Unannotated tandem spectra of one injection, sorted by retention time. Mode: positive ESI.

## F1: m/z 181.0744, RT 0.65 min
84.0817; 6 | 86.0986; 7 |
91.0560; 7 | 110.0700; 6 |
116.9862; 8 | 118.9429; 7 |
122.0586; 6 | 128.0881; 10 |
129.1015; 25 | 138.0646; 36 |
140.0233; 6 | 159.9665; 7 |
168.0415; 8 | 175.1210; 5 |
181.0710; 100

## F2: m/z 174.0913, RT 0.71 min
90.9025; 9 | 97.9945; 11 |
103.0367; 9 | 115.0691; 8 |
116.9359; 11 | 129.1055; 8 |
132.9591; 10 | 144.0729; 6 |
158.0951; 5 | 164.0701; 10 |
174.0936; 100

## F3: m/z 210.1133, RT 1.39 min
96.0414; 11 | 128.9815; 5 |
129.1024; 5 | 139.0880; 5 |
142.1623; 7 | 153.0564; 7 |
156.0772; 4 | 159.0909; 4 |
163.0770; 5 | 164.0959; 9 |
177.0421; 9 | 186.9655; 5 |
191.0698; 6 | 193.1051; 7 |
194.9900; 7 | 210.1139; 100

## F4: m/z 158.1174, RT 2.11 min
97.0670; 18 | 98.9768; 6 |
116.0023; 6 | 117.9907; 5 |
128.0112; 7 | 135.0556; 6 |
137.0619; 11 | 158.1157; 100

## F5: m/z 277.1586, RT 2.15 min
86.0969; 12 | 110.0834; 7 |
118.0688; 100 | 120.0771; 9 |
126.0943; 7 | 127.0288; 8 |
127.0887; 6 | 136.0781; 7 |
147.1314; 7 | 157.0965; 8 |
166.0423; 6 | 166.0856; 8 |
183.0808; 7 | 188.9713; 6 |
217.1168; 8 | 221.1215; 6 |
224.1410; 7 | 232.1476; 9 |
248.1479; 7 | 249.0858; 7 |
254.1464; 6 | 259.0602; 7 |
260.0417; 9 | 261.0746; 9 |
262.0822; 6 | 270.1929; 8 |
275.1378; 13 | 275.2046; 6

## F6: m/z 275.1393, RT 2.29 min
82.0681; 9 | 84.0779; 8 |
86.0960; 15 | 115.0858; 9 |
120.1306; 10 | 123.0450; 10 |
134.0963; 7 | 135.0662; 8 |
136.0749; 13 | 179.1202; 8 |
180.1065; 9 | 205.1026; 11 |
210.0641; 11 | 211.0760; 11 |
213.0811; 8 | 213.1392; 7 |
214.0990; 8 | 215.1270; 7 |
225.0928; 10 | 226.9758; 9 |
227.1296; 11 | 241.1201; 9 |
245.1284; 9 | 257.1559; 9 |
264.0379; 8 | 275.1427; 100

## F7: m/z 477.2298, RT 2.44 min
84.0816; 7 | 92.0558; 6 |
93.0686; 7 | 103.0577; 8 |
120.0813; 11 | 134.0954; 10 |
136.0749; 14 | 138.0630; 6 |
152.0727; 7 | 165.1024; 7 |
180.1055; 8 | 187.1095; 7 |
203.0829; 7 | 203.1035; 6 |
214.0846; 6 | 215.1380; 6 |
217.1056; 7 | 218.1467; 11 |
222.1109; 8 | 231.1656; 6 |
258.0398; 6 | 263.1389; 6 |
326.1690; 8 | 419.7198; 6 |
464.3911; 6 | 474.2398; 8 |
475.2897; 6 | 477.2289; 100

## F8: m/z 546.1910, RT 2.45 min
83.0853; 2 | 86.0939; 4 |
126.0937; 3 | 163.0865; 4 |
203.1041; 8 | 228.1379; 3 |
229.1525; 5 | 357.0900; 3 |
385.0839; 11 | 386.0818; 3 |
403.0964; 100 | 404.0974; 21 |
405.0980; 7 | 406.0975; 2 |
543.2184; 4 | 544.2380; 3 |
546.1927; 31

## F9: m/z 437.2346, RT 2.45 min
116.0695; 20 | 124.0796; 13 |
129.1029; 18 | 136.0766; 17 |
137.0807; 15 | 148.1203; 14 |
166.0419; 13 | 175.0836; 31 |
180.0756; 19 | 191.0916; 13 |
215.1175; 24 | 217.1232; 13 |
232.0979; 22 | 241.1545; 13 |
251.1507; 15 | 254.1641; 13 |
283.1665; 14 | 290.0935; 15 |
295.1709; 17 | 306.1317; 14 |
364.6770; 17 | 389.1388; 15 |
394.2465; 33 | 417.4985; 14 |
419.1368; 15 | 429.1771; 13 |
435.1770; 22 | 437.2325; 100

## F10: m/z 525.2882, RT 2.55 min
86.0981; 14 | 120.0795; 12 |
123.0958; 10 | 136.0754; 12 |
156.0770; 12 | 163.0381; 12 |
169.0584; 11 | 201.1237; 14 |
214.0966; 14 | 216.1026; 15 |
218.0813; 13 | 227.1177; 14 |
229.1501; 12 | 230.0866; 11 |
245.0888; 11 | 261.1088; 12 |
275.1072; 13 | 302.0492; 12 |
326.0507; 21 | 328.0608; 14 |
329.0594; 11 | 331.0771; 15 |
346.1276; 10 | 483.1581; 12 |
492.1255; 10 | 522.2418; 11 |
523.2247; 21 | 525.2883; 100

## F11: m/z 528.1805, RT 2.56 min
84.0795; 8 | 86.0980; 17 |
148.0639; 10 | 154.0784; 11 |
166.0880; 8 | 171.0773; 8 |
194.0859; 10 | 195.0052; 11 |
200.1407; 8 | 204.0777; 10 |
205.0959; 8 | 215.1387; 8 |
217.1107; 17 | 218.1131; 12 |
228.1311; 8 | 231.0735; 8 |
248.1026; 8 | 271.1042; 13 |
326.0441; 14 | 329.0050; 9 |
353.0634; 9 | 377.0686; 8 |
385.0885; 11 | 391.1139; 9 |
493.1530; 10 | 525.1799; 10 |
526.2971; 8 | 528.1780; 100

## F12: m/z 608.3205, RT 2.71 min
89.0588; 40 | 98.0612; 9 |
124.0757; 9 | 133.0847; 41 |
166.0849; 14 | 167.0913; 7 |
177.1119; 11 | 180.1002; 7 |
181.0389; 8 | 195.1222; 10 |
197.1121; 14 | 198.1131; 11 |
211.1309; 8 | 212.1270; 7 |
217.1049; 8 | 221.1322; 7 |
224.1326; 8 | 225.0616; 8 |
225.1437; 7 | 263.1450; 7 |
285.1559; 11 | 343.1640; 31 |
344.1723; 30 | 345.1813; 100 |
346.1827; 22 | 470.2641; 20 |
486.2569; 23 | 608.3148; 47

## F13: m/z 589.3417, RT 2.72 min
89.0615; 100 | 116.0701; 23 |
120.0446; 22 | 126.0977; 17 |
133.0838; 73 | 153.0727; 15 |
171.1433; 20 | 177.1138; 57 |
180.0946; 38 | 201.0867; 24 |
217.0821; 18 | 221.0642; 16 |
221.1379; 21 | 227.0828; 16 |
229.1279; 25 | 239.1392; 26 |
243.1194; 39 | 251.0997; 16 |
284.1729; 19 | 299.1438; 28 |
328.1084; 16 | 432.1540; 17 |
568.9781; 25 | 581.8098; 16 |
586.2928; 37 | 586.7935; 18 |
587.2986; 26 | 587.8141; 27

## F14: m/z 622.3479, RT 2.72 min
87.0424; 15 | 89.0597; 100 |
110.0755; 20 | 130.0854; 14 |
133.0872; 40 | 137.0672; 22 |
175.0994; 12 | 177.1115; 37 |
180.0991; 29 | 181.1082; 15 |
188.1018; 17 | 217.0976; 15 |
245.9356; 16 | 247.9343; 15 |
261.1295; 30 | 287.1476; 27 |
305.1852; 12 | 343.1664; 12 |
393.2080; 24 | 393.9685; 15 |
399.1761; 13 | 424.0460; 12 |
437.2291; 28 | 481.2642; 23 |
589.2395; 12 | 619.2718; 21 |
619.3104; 15 | 620.3234; 16

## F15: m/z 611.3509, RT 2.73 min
84.0754; 13 | 89.0610; 41 |
99.0422; 12 | 131.0692; 12 |
133.0872; 38 | 135.0994; 11 |
159.0955; 15 | 166.0958; 11 |
177.1143; 31 | 178.0850; 14 |
180.1025; 28 | 211.1187; 17 |
225.1340; 12 | 239.0774; 12 |
269.1260; 13 | 285.1295; 11 |
285.1632; 13 | 286.1651; 12 |
343.1720; 21 | 344.1656; 14 |
345.1796; 100 | 346.1903; 13 |
437.2397; 16 | 470.2606; 15 |
486.2657; 16 | 608.3174; 35 |
608.8173; 14 | 609.3176; 19

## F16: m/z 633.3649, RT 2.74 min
89.0599; 25 | 133.0851; 14 |
164.0709; 6 | 180.1024; 6 |
196.1006; 6 | 197.1073; 5 |
198.1110; 5 | 209.1058; 7 |
210.1152; 14 | 211.1227; 14 |
223.1207; 5 | 225.1364; 7 |
226.1441; 6 | 239.1514; 5 |
256.1131; 4 | 269.1280; 15 |
270.1360; 10 | 271.1414; 17 |
272.1468; 5 | 284.1490; 5 |
285.1591; 27 | 299.1714; 5 |
329.1462; 7 | 343.1658; 87 |
344.1714; 100 | 345.1735; 12 |
512.2385; 5 | 630.3362; 6

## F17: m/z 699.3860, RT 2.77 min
89.0604; 100 | 109.0206; 12 |
133.0856; 90 | 167.0865; 12 |
175.0936; 21 | 177.1108; 28 |
180.1011; 37 | 188.0725; 10 |
199.0967; 12 | 222.1368; 11 |
228.1329; 11 | 250.1148; 11 |
277.0947; 14 | 283.1779; 17 |
287.1441; 17 | 301.0752; 13 |
306.1841; 10 | 331.1764; 12 |
343.1694; 11 | 349.1788; 11 |
358.1770; 13 | 393.2103; 14 |
437.2256; 13 | 481.2537; 13 |
688.8964; 16 | 696.3686; 39 |
696.8798; 22 | 697.3647; 22

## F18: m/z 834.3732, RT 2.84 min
120.0809; 7 | 121.0861; 4 |
126.0916; 4 | 180.1020; 100 |
181.1027; 13 | 303.1707; 7 |
304.1755; 2 | 305.1861; 17 |
306.1871; 2 | 530.1959; 14 |
531.1920; 4 | 834.3759; 5

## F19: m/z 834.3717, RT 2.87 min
120.0812; 5 | 121.0876; 2 |
126.0921; 3 | 138.0903; 4 |
180.1015; 100 | 181.1049; 13 |
303.1696; 4 | 305.1854; 18 |
306.1892; 3 | 405.1088; 2 |
530.1949; 15 | 531.1998; 5

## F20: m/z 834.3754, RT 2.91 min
180.1018; 100 | 181.1062; 12 |
305.1855; 39 | 306.1901; 6 |
530.1946; 25 | 531.1978; 8 |
532.1950; 3 | 834.3713; 5

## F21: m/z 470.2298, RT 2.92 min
180.0994; 3 | 285.1254; 2 |
317.1529; 2 | 327.1348; 3 |
345.1452; 100 | 346.1469; 15 |
347.1537; 3 | 470.2279; 13

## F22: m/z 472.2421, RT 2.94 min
166.0467; 7 | 166.0844; 9 |
180.1038; 8 | 211.0981; 5 |
212.0949; 8 | 213.1019; 14 |
214.1071; 13 | 226.1167; 5 |
227.1227; 14 | 231.0784; 5 |
238.1314; 6 | 239.1199; 7 |
253.1002; 10 | 265.1330; 6 |
269.1275; 12 | 271.1217; 7 |
272.1081; 7 | 287.1413; 44 |
288.1510; 6 | 303.1642; 6 |
311.1336; 5 | 329.1519; 11 |
330.1363; 9 | 345.1438; 63 |
346.1516; 17 | 347.1612; 22 |
412.2253; 8 | 472.2443; 100

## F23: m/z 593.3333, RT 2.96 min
83.0852; 15 | 111.0511; 22 |
126.0912; 26 | 166.0883; 39 |
180.1028; 28 | 199.1207; 29 |
211.1239; 32 | 212.1294; 19 |
225.1396; 54 | 226.1468; 18 |
271.1422; 21 | 272.1602; 23 |
285.1590; 32 | 288.1441; 15 |
299.1763; 64 | 300.1771; 71 |
301.1873; 65 | 321.1207; 16 |
344.1700; 18 | 345.1810; 59 |
346.1861; 39 | 448.1850; 15 |
470.2617; 51 | 471.2710; 21 |
567.7891; 16 | 590.2566; 18 |
591.3391; 25 | 593.3388; 100

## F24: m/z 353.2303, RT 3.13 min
81.0678; 16 | 91.0568; 12 |
99.0817; 13 | 117.0717; 14 |
119.0504; 11 | 147.1189; 11 |
149.0918; 18 | 155.0211; 17 |
157.0826; 12 | 159.1160; 25 |
168.1392; 12 | 185.0487; 11 |
201.1058; 10 | 209.0853; 12 |
223.0882; 10 | 236.1167; 12 |
240.1197; 10 | 242.0446; 13 |
252.1108; 14 | 261.0660; 14 |
266.1208; 12 | 275.1798; 11 |
281.1915; 13 | 289.2325; 11 |
293.1678; 17 | 341.1405; 14 |
351.2101; 12 | 353.2310; 100

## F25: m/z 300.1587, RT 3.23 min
84.0791; 22 | 95.0842; 12 |
112.0754; 52 | 113.0742; 13 |
119.0737; 12 | 123.0425; 50 |
131.0546; 18 | 138.0924; 13 |
141.0733; 15 | 154.1186; 12 |
157.1033; 12 | 162.0872; 13 |
168.0835; 14 | 169.0663; 20 |
169.0834; 20 | 172.0873; 12 |
179.1293; 12 | 187.0731; 24 |
197.0596; 15 | 198.1051; 13 |
201.0428; 13 | 201.1368; 13 |
215.0722; 27 | 215.1159; 34 |
228.1286; 14 | 230.1447; 20 |
243.1498; 100 | 259.2454; 18

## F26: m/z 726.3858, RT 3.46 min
120.0829; 11 | 150.0904; 19 |
167.0835; 9 | 211.1319; 15 |
221.1016; 15 | 233.0661; 9 |
297.1032; 13 | 309.1248; 23 |
310.1281; 12 | 314.1644; 11 |
325.1504; 13 | 342.1784; 14 |
343.1740; 17 | 344.1723; 46 |
345.1772; 10 | 346.1937; 12 |
356.1758; 21 | 416.1978; 40 |
417.2132; 10 | 452.2753; 11 |
474.2041; 16 | 539.2655; 11 |
541.2842; 35 | 599.3242; 18 |
600.2527; 15 | 666.3583; 9 |
708.3666; 20 | 726.3904; 100

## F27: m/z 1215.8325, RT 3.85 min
395.2224; 13 | 411.2194; 11 |
413.2360; 40 | 414.2396; 17 |
429.2335; 19 | 431.2462; 48 |
432.2536; 9 | 445.2274; 6 |
447.2432; 37 | 448.2431; 12 |
449.2551; 33 | 450.2625; 13 |
463.2353; 11 | 464.2372; 6 |
465.2546; 35 | 466.2538; 6 |
467.2626; 16 | 468.2737; 7 |
805.5305; 16 | 806.5286; 7 |
819.5053; 24 | 820.5103; 12 |
821.5239; 72 | 822.5269; 28 |
823.5389; 100 | 824.5432; 48 |
825.5377; 19 | 1215.8302; 12

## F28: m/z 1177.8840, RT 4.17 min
147.1169; 2 | 161.1322; 2 |
175.1482; 2 | 189.1628; 2 |
195.1383; 2 | 215.1791; 4 |
221.1544; 3 | 243.2101; 3 |
247.1695; 3 | 261.1854; 2 |
275.2002; 2 | 321.2567; 2 |
339.2672; 8 | 340.2706; 2 |
357.2778; 100 | 358.2812; 24 |
359.2848; 3 | 375.2878; 8 |
767.5783; 2 | 785.5920; 33 |
786.5956; 17 | 787.5999; 3

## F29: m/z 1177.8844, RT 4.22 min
135.1176; 3 | 161.1327; 4 |
175.1485; 3 | 195.1379; 4 |
201.1637; 3 | 215.1803; 5 |
221.1508; 2 | 229.1921; 2 |
243.2069; 2 | 247.1716; 3 |
261.1875; 3 | 321.2570; 2 |
337.2538; 3 | 339.2657; 5 |
340.2690; 2 | 355.2653; 5 |
357.2787; 100 | 358.2827; 27 |
373.2753; 3 | 375.2895; 7 |
376.2926; 4 | 767.5809; 4 |
783.5782; 10 | 784.5797; 4 |
785.5917; 38 | 786.5959; 17 |
787.5972; 5

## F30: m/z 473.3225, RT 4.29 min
85.0661; 2 | 134.1055; 4 |
137.0599; 2 | 157.1132; 2 |
161.0989; 3 | 175.0271; 3 |
201.1584; 2 | 205.0140; 2 |
239.1465; 3 | 272.1405; 2 |
284.1440; 2 | 286.1801; 2 |
325.1485; 2 | 338.0643; 2 |
349.1781; 2 | 373.2308; 2 |
385.2070; 2 | 397.3097; 4 |
398.3139; 3 | 435.3228; 3 |
441.3575; 2 | 443.3128; 2 |
451.2081; 2 | 457.2951; 2 |
470.2514; 2 | 471.2729; 6 |
471.3111; 12 | 473.3226; 100

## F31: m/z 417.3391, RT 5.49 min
83.0868; 3 | 99.0841; 3 |
123.1149; 8 | 137.0581; 53 |
138.0662; 3 | 163.0742; 3 |
165.0873; 5 | 175.0781; 4 |
177.0901; 18 | 179.1098; 3 |
189.1027; 3 | 203.1078; 3 |
205.1251; 3 | 207.1008; 9 |
217.1140; 6 | 222.1601; 3 |
235.2103; 3 | 246.9205; 3 |
277.1853; 3 | 292.2122; 3 |
295.2850; 4 | 373.2715; 3 |
379.2630; 3 | 399.3230; 6 |
415.1919; 3 | 415.2769; 3 |
415.3401; 3 | 417.3368; 100

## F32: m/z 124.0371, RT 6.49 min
97.0835; 34 | 124.0377; 100

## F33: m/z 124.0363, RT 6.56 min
106.0645; 33 | 112.0359; 43 |
124.0375; 100

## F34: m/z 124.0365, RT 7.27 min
83.0573; 44 | 87.0062; 21 |
124.0365; 100

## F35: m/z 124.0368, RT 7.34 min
84.0570; 30 | 107.0579; 29 |
124.0342; 100

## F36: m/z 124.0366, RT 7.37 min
82.0659; 33 | 83.0492; 37 |
97.0073; 55 | 107.0617; 32 |
112.0371; 16 | 112.0546; 32 |
124.0357; 100

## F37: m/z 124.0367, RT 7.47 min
123.0811; 9 | 123.8253; 8 |
124.0380; 17 | 124.0863; 100

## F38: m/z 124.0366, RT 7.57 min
84.0575; 22 | 124.0369; 100

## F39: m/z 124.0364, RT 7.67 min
107.0398; 21 | 107.0624; 16 |
124.0379; 100

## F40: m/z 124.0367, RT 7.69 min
83.0615; 54 | 107.0547; 18 |
124.0357; 100

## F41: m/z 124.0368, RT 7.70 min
123.0796; 10 | 123.9630; 5 |
124.0353; 18 | 124.0860; 100

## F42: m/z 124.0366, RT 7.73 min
123.0813; 12 | 123.9435; 5 |
124.0357; 35 | 124.0873; 100

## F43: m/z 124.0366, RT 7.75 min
83.0533; 28 | 124.0362; 100

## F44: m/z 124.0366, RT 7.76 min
81.0644; 9 | 124.0371; 100

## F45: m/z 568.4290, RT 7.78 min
131.0881; 10 | 137.0949; 5 |
145.0992; 7 | 147.1137; 6 |
157.1024; 11 | 163.1106; 7 |
171.1203; 9 | 173.1344; 5 |
175.1497; 7 | 183.1194; 8 |
185.1313; 10 | 187.1484; 9 |
195.1178; 6 | 197.1333; 8 |
209.1344; 7 | 211.1515; 8 |
219.1711; 6 | 223.1489; 7 |
283.2061; 5 | 323.2388; 5 |
338.2642; 31 | 339.2689; 5 |
375.2690; 6 | 430.3243; 12 |
431.3281; 8 | 476.3671; 39 |
477.3644; 19 | 568.4268; 100

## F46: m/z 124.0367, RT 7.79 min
83.0617; 100 | 124.0387; 82

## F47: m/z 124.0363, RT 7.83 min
83.0600; 24 | 124.0342; 100

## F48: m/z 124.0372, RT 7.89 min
106.5212; 23 | 124.0373; 100

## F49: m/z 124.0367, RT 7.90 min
121.5841; 19 | 124.0373; 100

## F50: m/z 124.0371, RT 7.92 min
123.0932; 14 | 124.0344; 47 |
124.0856; 100

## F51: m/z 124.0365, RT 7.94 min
123.0909; 11 | 124.0372; 26 |
124.0866; 100 | 124.2012; 5

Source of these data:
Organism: Homo sapiens
Instrument: maXis
Study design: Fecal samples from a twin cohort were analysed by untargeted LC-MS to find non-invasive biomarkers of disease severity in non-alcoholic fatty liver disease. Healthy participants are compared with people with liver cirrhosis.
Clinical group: healthy
Method: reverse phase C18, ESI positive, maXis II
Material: feces
Extract: methanol-water (1:1)
Dataset: twin study
Keywords: fecal, NAFLD, twins
Accession: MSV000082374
